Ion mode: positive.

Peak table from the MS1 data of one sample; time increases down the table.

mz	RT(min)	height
648.641	16.90	6.0e1
644.614	16.90	3.7e1
443.336	16.90	3.7e1
647.621	16.90	3.2e1
620.606	16.90	7.2e1
578.556	16.90	6.3e1
650.663	16.90	5.3e1
519.130	16.90	4.6e1
649.645	16.90	4.2e1
565.197	16.90	3.8e1
557.091	16.90	3.6e1
589.541	16.90	3.2e1
572.508	16.90	3.1e1
546.490	16.90	2.9e1
549.505	16.90	2.4e1
551.179	16.91	6.7e1
265.967	16.91	6.6e1
540.549	16.91	5.3e1
427.291	16.91	4.4e1
552.176	16.91	3.9e1
670.627	16.91	3.2e1
520.141	16.91	2.9e1
535.483	16.91	2.9e1
512.519	16.91	2.7e1
593.400	16.91	2.3e1
693.706	16.91	2.1e1
636.640	16.92	6.9e1
564.203	16.92	5.6e1
581.581	16.92	4.4e1
676.668	16.92	4.4e1
649.631	16.92	4.0e1
560.522	16.92	3.3e1
521.138	16.92	2.1e1
498.510	16.92	1.9e1
578.566	16.93	7.4e1
540.161	16.93	4.6e1
616.583	16.93	4.5e1
651.635	16.93	3.1e1
575.516	16.93	3.1e1
519.140	16.93	3.0e1
565.549	16.93	2.9e1
542.563	16.93	2.6e1
705.659	16.93	2.6e1
566.562	16.94	6.8e1
582.592	16.94	5.7e1
630.590	16.94	5.0e1
658.617	16.94	4.3e1
595.594	16.94	4.1e1
623.639	16.94	3.6e1
522.500	16.94	3.5e1
508.489	16.94	3.0e1
599.514	16.94	2.8e1
627.563	16.94	2.4e1
528.537	16.94	2.1e1
607.599	16.95	3.9e1
661.641	16.95	3.1e1
182.193	16.95	3.0e1
537.506	16.95	2.7e1
720.721	16.95	2.7e1
362.922	16.95	2.4e1
671.613	16.95	2.3e1
604.579	16.95	7.1e1
618.593	16.95	6.3e1
590.562	16.95	6.1e1
638.651	16.95	5.8e1
664.665	16.95	4.7e1
688.674	16.95	4.2e1
560.511	16.95	3.0e1
304.978	16.95	2.7e1
561.518	16.95	2.7e1
673.664	16.95	2.4e1
197.979	16.95	2.0e1
648.642	16.96	6.6e1
635.625	16.96	4.4e1
628.577	16.96	4.1e1
672.641	16.96	3.4e1
563.539	16.96	3.0e1
648.631	16.97	7.0e1
606.587	16.97	6.5e1
265.962	16.97	5.7e1
637.631	16.97	4.0e1
399.303	16.97	3.6e1
577.536	16.97	3.5e1
567.559	16.97	3.5e1
643.582	16.97	2.9e1
645.609	16.97	2.7e1
615.565	16.97	2.5e1
597.619	16.97	2.5e1
573.508	16.97	2.2e1
537.921	16.97	2.0e1
625.644	16.97	1.9e1
525.524	16.97	1.9e1
554.560	16.98	5.0e1
610.627	16.98	4.5e1
700.659	16.98	4.2e1
688.659	16.98	4.1e1
215.126	16.98	4.0e1
391.287	16.98	3.8e1
704.681	16.98	3.3e1
647.633	16.98	2.9e1
551.536	16.98	2.9e1
355.282	16.98	2.5e1
612.545	16.98	2.0e1
620.616	16.99	7.3e1
578.556	16.99	7.0e1
692.687	16.99	4.3e1
642.601	16.99	4.1e1
602.562	16.99	3.9e1
567.569	16.99	3.5e1
589.541	16.99	3.3e1
659.625	16.99	3.1e1
663.654	16.99	3.1e1
401.941	16.99	2.6e1
654.676	16.99	2.4e1
186.151	16.99	2.1e1
591.551	17.00	3.6e1
686.651	17.00	2.8e1
555.571	17.00	2.1e1
952.597	17.01	8.2e1
931.494	17.01	4.4e1
581.577	17.01	4.1e1
588.538	17.01	3.6e1
707.168	17.01	4.3e1
666.695	17.01	3.1e1
973.550	17.02	3.3e1
821.529	17.03	3.0e1
601.532	17.03	3.0e1
619.455	17.03	2.6e1
975.551	17.04	7.8e1
226.181	17.04	4.5e1
193.159	17.04	4.2e1
609.620	17.04	3.0e1
597.509	17.04	2.0e1
376.320	17.05	8.1e1
254.248	17.05	6.7e1
212.202	17.05	5.7e1
431.325	17.05	5.3e1
341.801	17.05	4.7e1
198.188	17.05	4.2e1
1896.161	17.05	4.1e1
229.201	17.05	3.9e1
672.639	17.05	3.0e1
336.323	17.05	2.8e1
384.351	17.05	2.5e1
296.295	17.05	2.4e1
657.600	17.05	2.2e1
352.321	17.05	1.9e1
614.505	17.06	8.3e1
268.267	17.06	7.0e1
282.278	17.06	5.6e1
175.150	17.06	3.8e1
184.170	17.06	2.6e1
1044.565	17.06	2.4e1
956.619	17.06	8.4e1
650.652	17.06	8.0e1
976.554	17.06	3.5e1
1128.496	17.06	2.7e1
668.599	17.06	2.4e1
665.565	17.06	2.0e1
1163.528	17.07	2.6e1
585.503	17.07	2.3e1
1095.543	17.08	3.2e1
1024.652	17.08	2.8e1
146.983	17.08	2.3e1
995.520	17.08	2.2e1
568.439	17.08	2.0e1
1028.554	17.09	8.1e1
413.267	17.09	6.4e1
593.408	17.09	4.1e1
1067.564	17.09	3.9e1
643.577	17.09	3.3e1
779.499	17.09	3.2e1
546.500	17.09	3.2e1
600.535	17.09	3.0e1
575.407	17.09	3.0e1
1095.528	17.09	2.9e1
619.434	17.09	2.9e1
1021.646	17.09	2.3e1
515.358	17.09	2.1e1
650.661	17.10	8.6e1
915.456	17.10	5.5e1
1007.567	17.10	2.9e1
573.503	17.10	2.2e1
663.464	17.10	2.1e1
638.654	17.11	5.7e1
273.166	17.11	5.2e1
565.536	17.11	4.2e1
631.591	17.11	3.9e1
589.535	17.11	3.6e1
567.569	17.11	3.4e1
740.695	17.11	1.9e1
660.637	17.12	6.1e1
616.573	17.12	5.3e1
672.624	17.12	5.0e1
665.656	17.12	3.4e1
1001.510	17.12	3.2e1
927.501	17.12	3.1e1
587.523	17.12	2.9e1
496.480	17.12	2.8e1
512.507	17.12	2.8e1
552.541	17.12	6.5e1
562.527	17.12	6.3e1
591.561	17.12	5.9e1
692.697	17.12	5.5e1
603.550	17.12	4.6e1
659.617	17.12	3.7e1
584.604	17.12	3.3e1
549.504	17.12	2.7e1
916.470	17.12	2.6e1
525.512	17.12	2.5e1
564.549	17.13	7.4e1
633.612	17.13	5.5e1
588.549	17.13	5.1e1
716.691	17.13	4.9e1
526.524	17.13	4.1e1
601.536	17.13	3.7e1
182.192	17.13	3.4e1
887.465	17.13	3.0e1
728.695	17.13	2.8e1
471.330	17.13	2.7e1
555.561	17.13	2.7e1
498.496	17.13	2.5e1
653.679	17.13	2.5e1
725.681	17.13	2.3e1
528.536	17.13	2.2e1
265.964	17.14	6.8e1
548.517	17.14	5.7e1
637.647	17.14	4.7e1
586.528	17.14	3.6e1
698.646	17.14	3.6e1
679.680	17.14	3.5e1
362.929	17.14	3.1e1
547.503	17.14	2.5e1
676.657	17.15	6.2e1
579.560	17.15	5.3e1
129.989	17.15	4.9e1
612.630	17.15	3.8e1
508.486	17.15	3.0e1
514.537	17.15	2.4e1
715.685	17.15	2.2e1
742.723	17.15	2.1e1
541.546	17.15	2.0e1
595.594	17.16	5.7e1
957.561	17.16	4.9e1
526.531	17.16	4.8e1
649.645	17.16	4.6e1
589.545	17.16	4.1e1
962.587	17.16	3.8e1
583.599	17.16	3.2e1
532.476	17.16	2.9e1
657.610	17.16	2.6e1
557.465	17.16	2.4e1
867.432	17.16	2.3e1
746.738	17.16	2.3e1
731.730	17.16	2.1e1
590.558	17.17	7.4e1
638.645	17.17	7.0e1
576.551	17.17	6.1e1
617.571	17.17	5.3e1
574.530	17.17	4.6e1
577.549	17.17	4.2e1
551.527	17.17	3.7e1
720.730	17.17	3.4e1
632.606	17.17	7.4e1
550.531	17.17	6.5e1
605.574	17.17	5.7e1
614.548	17.17	5.2e1
637.641	17.17	5.0e1
546.494	17.17	4.1e1
656.605	17.17	3.8e1
643.589	17.17	3.7e1
146.980	17.17	2.6e1
827.395	17.17	2.4e1
604.581	17.18	7.8e1
609.607	17.18	5.6e1
623.628	17.18	5.2e1
702.674	17.18	4.3e1
512.516	17.18	3.5e1
555.568	17.18	3.2e1
401.940	17.18	3.1e1
535.495	17.18	3.0e1
787.372	17.18	2.6e1
895.463	17.18	2.5e1
519.463	17.18	2.3e1
505.452	17.18	2.0e1
630.591	17.19	7.4e1
568.578	17.19	7.0e1
676.672	17.19	6.9e1
273.171	17.19	5.2e1
706.700	17.19	4.9e1
229.142	17.19	3.6e1
532.484	17.19	3.0e1
520.488	17.19	2.9e1
558.505	17.19	2.7e1
619.444	17.19	2.5e1
888.486	17.19	2.4e1
644.599	17.20	8.7e1
524.516	17.20	5.2e1
672.634	17.20	5.0e1
687.646	17.20	3.7e1
653.660	17.20	3.4e1
732.728	17.20	3.1e1
511.498	17.20	2.7e1
592.578	17.21	8.5e1
650.645	17.21	8.2e1
399.314	17.21	7.4e1
934.530	17.21	6.0e1
607.596	17.21	5.6e1
621.605	17.21	4.9e1
661.636	17.21	4.4e1
553.549	17.21	3.6e1
544.479	17.21	2.3e1
521.475	17.21	2.2e1
662.653	17.22	8.2e1
593.571	17.22	6.4e1
628.576	17.22	4.9e1
586.531	17.22	4.8e1
684.628	17.22	3.8e1
549.516	17.22	2.9e1
860.608	17.22	2.8e1
413.269	17.23	6.7e1
642.592	17.23	4.6e1
684.642	17.23	4.0e1
668.608	17.23	3.7e1
587.524	17.23	3.5e1
561.509	17.23	3.4e1
569.576	17.23	3.2e1
717.696	17.23	2.4e1
610.618	17.23	8.6e1
564.543	17.23	8.0e1
265.962	17.23	8.0e1
616.572	17.23	6.5e1
601.543	17.23	4.6e1
522.496	17.23	4.2e1
531.390	17.23	4.2e1
510.497	17.23	4.1e1
551.538	17.23	3.8e1
537.516	17.23	3.5e1
444.330	17.23	2.4e1
102.090	17.23	2.1e1
112.088	17.23	2.0e1
634.884	17.23	2.0e1
624.632	17.24	7.8e1
647.623	17.24	5.8e1
581.583	17.24	5.5e1
614.565	17.24	5.4e1
362.923	17.24	4.7e1
469.922	17.24	3.8e1
546.501	17.24	3.6e1
714.683	17.24	3.3e1
573.497	17.24	3.1e1
580.578	17.25	8.7e1
632.615	17.25	8.3e1
602.562	17.25	6.5e1
588.546	17.25	6.0e1
595.593	17.25	5.5e1
649.635	17.25	5.5e1
859.623	17.25	3.4e1
498.502	17.25	3.2e1
695.501	17.25	3.0e1
935.525	17.25	2.6e1
186.150	17.25	2.1e1
443.333	17.26	8.6e1
563.524	17.26	4.0e1
575.418	17.26	3.7e1
708.739	17.26	2.6e1
685.645	17.26	2.1e1
664.676	17.27	6.7e1
593.580	17.27	5.8e1
355.279	17.27	4.2e1
547.497	17.27	3.7e1
697.653	17.27	2.9e1
525.509	17.27	2.6e1
326.878	17.27	2.5e1
955.616	17.27	2.3e1
763.518	17.28	8.6e1
540.544	17.28	6.3e1
641.577	17.28	4.1e1
508.482	17.28	3.7e1
689.668	17.28	3.6e1
687.658	17.28	3.6e1
659.610	17.28	3.1e1
742.708	17.28	2.8e1
400.317	17.28	2.6e1
596.610	17.28	7.8e1
443.325	17.28	7.7e1
568.576	17.28	6.7e1
273.167	17.28	5.4e1
645.602	17.28	4.5e1
664.455	17.28	3.7e1
575.535	17.28	3.5e1
557.474	17.28	2.4e1
753.551	17.28	2.2e1
556.475	17.28	2.0e1
552.551	17.29	7.7e1
576.543	17.29	7.5e1
487.359	17.29	5.6e1
531.387	17.29	5.0e1
664.467	17.29	5.0e1
686.656	17.29	5.0e1
